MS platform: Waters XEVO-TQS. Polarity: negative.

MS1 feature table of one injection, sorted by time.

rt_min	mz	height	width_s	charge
2.51	97.050	9.8e5	10	-
2.55	325.527	1.9e6	20	-
2.55	297.098	1.4e6	22	-
2.55	172.745	1.4e6	20	-
2.55	172.809	1.2e6	14	-
2.55	60.610	1.1e6	22	-
2.58	94.809	2.0e6	18	-
2.58	218.978	1.2e6	22	-
2.58	297.226	9.4e5	31	-
2.58	126.829	9.0e5	12	-
2.62	147.130	4.8e6	29	-
2.62	147.258	3.6e6	10	-
2.62	227.879	2.6e6	33	-
2.62	339.165	2.5e6	14	-
2.62	218.594	1.6e6	20	-
2.62	339.421	9.8e5	31	-
2.65	126.573	9.6e5	16	-
2.68	325.207	2.7e6	22	-
2.68	325.463	1.5e6	49	-
2.68	135.731	1.1e6	33	-
2.68	254.901	1.0e6	8	-
2.72	135.923	1.3e6	57	-
2.72	168.454	1.3e6	27	-
2.75	296.906	1.3e6	20	-
2.75	173.193	1.2e6	22	-
2.79	147.386	1.9e6	20	-
2.82	135.795	1.4e6	22	-
2.82	60.802	1.2e6	77	-
2.82	233.066	1.1e6	20	-
2.82	136.243	1.0e6	35	-
2.82	212.959	9.7e5	45	-
2.82	169.351	9.4e5	22	-
2.82	147.898	9.3e5	29	-
2.85	325.271	3.0e6	10	-
2.85	172.809	8.2e5	20	-
2.89	228.263	2.4e6	20	-
2.89	60.994	2.1e6	16	-
2.89	60.546	1.3e6	22	-
2.89	327.000	1.1e6	18	-
2.89	60.674	1.1e6	31	-
2.92	146.937	4.3e6	55	-
2.92	61.186	1.4e6	88	-
2.92	61.251	1.1e6	22	-
2.92	324.630	1.1e6	27	-
2.92	190.995	1.1e6	14	-
2.96	60.610	1.8e6	16	-
2.96	194.965	1.2e6	16	-
2.96	135.987	1.2e6	22	-
2.96	60.866	1.1e6	20	-
2.96	95.321	8.9e5	12	-
2.99	95.065	3.1e6	10	-
2.99	62.339	1.6e6	45	-
2.99	310.928	1.5e6	31	-
2.99	296.585	1.0e6	20	-
2.99	126.829	7.5e5	14	-
3.02	310.800	1.4e6	31	-
3.02	126.573	6.1e5	20	-
3.06	61.058	2.6e6	8	-
3.06	135.795	1.0e6	39	-
3.06	327.384	7.9e5	16	-
3.09	127.021	1.4e6	10	-
3.09	194.773	1.3e6	24	-
3.09	212.639	8.1e5	20	-
3.13	311.248	1.3e6	33	-
3.13	255.221	7.9e5	20	-
3.13	190.803	7.9e5	12	-
3.16	338.973	2.0e6	10	-
3.16	169.287	1.6e6	73	-
3.16	339.549	6.9e5	12	-
3.23	311.056	2.8e6	22	-
3.23	311.376	1.6e6	41	-
3.23	213.151	1.6e6	24	-
3.23	126.957	1.5e6	41	-
3.23	311.504	1.5e6	49	-
3.23	146.361	1.4e6	45	-
3.23	339.293	9.1e5	43	-
3.23	228.391	8.6e5	43	-
3.23	147.770	6.9e5	20	-
3.26	312.977	9.5e5	20	-
3.26	148.154	9.5e5	12	-
3.26	126.701	9.1e5	10	-
3.26	233.258	8.4e5	14	-
3.26	219.106	7.8e5	18	-
3.30	172.937	1.8e6	20	-
3.30	338.909	1.2e6	12	-
3.30	97.114	9.1e5	31	-
3.30	228.775	7.0e5	20	-
3.33	94.873	1.9e6	24	-
3.33	310.800	1.2e6	14	-
3.33	147.386	6.2e5	12	-
3.36	227.687	2.8e6	8	-
3.36	338.845	1.3e6	14	-
3.36	324.759	1.2e6	35	-
3.36	339.357	9.1e5	12	-
3.40	212.831	6.3e5	10	-
3.43	94.937	2.7e6	33	-
3.43	94.745	2.2e6	35	-
3.43	127.085	1.4e6	29	-
3.43	147.834	8.4e5	33	-
3.43	255.477	7.6e5	16	-
3.43	339.485	7.4e5	12	-
3.47	228.327	2.1e6	18	-
3.47	61.186	1.4e6	14	-
3.47	233.194	7.2e5	31	-
3.50	325.399	1.7e6	39	-
3.50	136.243	1.5e6	14	-
3.50	311.440	1.4e6	82	-
3.50	123.883	1.3e6	14	-
3.50	60.610	1.3e6	31	-
3.50	283.139	1.2e6	67	-
3.50	135.731	1.2e6	18	-
3.50	554.993	9.6e5	12	-
3.50	191.059	9.2e5	16	-
3.53	135.603	1.4e6	39	-
3.53	850.187	7.8e5	20	-
3.57	97.050	2.1e6	10	-
3.57	296.841	1.3e6	16	-
3.57	172.809	1.0e6	31	-
3.57	212.895	1.0e6	18	-
3.57	126.061	7.2e5	18	-
3.60	95.193	2.5e6	14	-
3.60	60.866	1.5e6	41	-
3.60	215.712	1.0e6	14	-
3.64	135.859	1.7e6	35	-
3.64	168.518	1.7e6	43	-
3.64	310.736	1.7e6	45	-
3.64	339.101	1.5e6	37	-
3.64	297.226	1.4e6	37	-
3.64	297.034	1.2e6	29	-
3.64	127.021	1.1e6	22	-
3.64	364.776	9.5e5	14	-
3.67	147.194	3.7e6	45	-
3.67	324.951	3.2e6	22	-
3.67	325.079	2.9e6	20	-
3.67	94.617	1.9e6	135	-
3.67	126.893	8.3e5	20	-
3.70	60.930	2.3e6	18	-
3.70	339.229	2.1e6	10	-
3.70	126.829	1.2e6	39	-
3.74	339.421	1.4e6	29	-
3.74	297.098	1.3e6	20	-
3.77	60.674	1.7e6	14	-
3.77	60.738	1.4e6	31	-
3.77	60.546	1.3e6	20	-
3.77	312.913	1.2e6	18	-
3.81	255.349	1.4e6	24	-
3.81	310.928	1.4e6	69	-
3.81	172.680	1.3e6	24	-
3.84	60.802	1.7e6	55	-
3.84	296.713	1.1e6	33	-
3.87	325.527	2.3e6	18	-
3.87	296.841	9.2e5	12	-
3.87	224.933	8.0e5	29	-
3.91	228.007	3.0e6	29	-
3.91	339.293	1.6e6	29	-
3.91	60.994	1.4e6	82	-
3.91	135.859	1.3e6	24	-
3.91	339.037	1.1e6	16	-
3.91	162.499	8.5e5	18	-
3.91	255.285	7.0e5	20	-
3.94	95.321	6.5e5	12	-
3.98	135.987	1.5e6	39	-
3.98	173.129	1.4e6	37	-
3.98	162.819	1.3e6	18	-
3.98	233.002	1.1e6	12	-
3.98	310.864	1.0e6	47	-
3.98	173.001	9.4e5	27	-
4.01	229.096	1.0e6	24	-
4.04	227.623	3.2e6	8	-
4.04	224.677	1.4e6	10	-
4.04	311.504	1.3e6	37	-
4.04	162.883	1.2e6	18	-
4.04	126.637	9.9e5	16	-
4.04	228.391	7.7e5	12	-
4.08	173.065	1.3e6	29	-
4.11	339.357	1.3e6	27	-
4.11	172.873	1.2e6	29	-
4.11	216.033	8.8e5	12	-
4.15	228.967	1.2e6	18	-
4.15	126.957	9.4e5	27	-
4.15	172.680	9.2e5	18	-
4.18	168.454	1.3e6	18	-
4.18	172.616	8.9e5	20	-
4.18	226.598	6.5e5	12	-
4.25	94.553	1.7e6	18	-
4.25	339.101	1.6e6	41	-
4.25	96.666	1.4e6	27	-
4.25	282.883	7.5e5	14	-
4.28	228.071	4.0e6	22	-
4.28	190.611	1.2e6	24	-
4.28	296.777	1.1e6	18	-
4.28	324.630	9.9e5	12	-
4.28	229.032	8.2e5	22	-
4.32	96.986	7.7e5	24	-
4.35	283.011	1.4e6	12	-
4.35	126.765	1.3e6	18	-
4.35	228.903	1.0e6	12	-
4.35	228.391	9.9e5	12	-
4.35	338.973	8.0e5	27	-
4.38	310.736	1.6e6	14	-
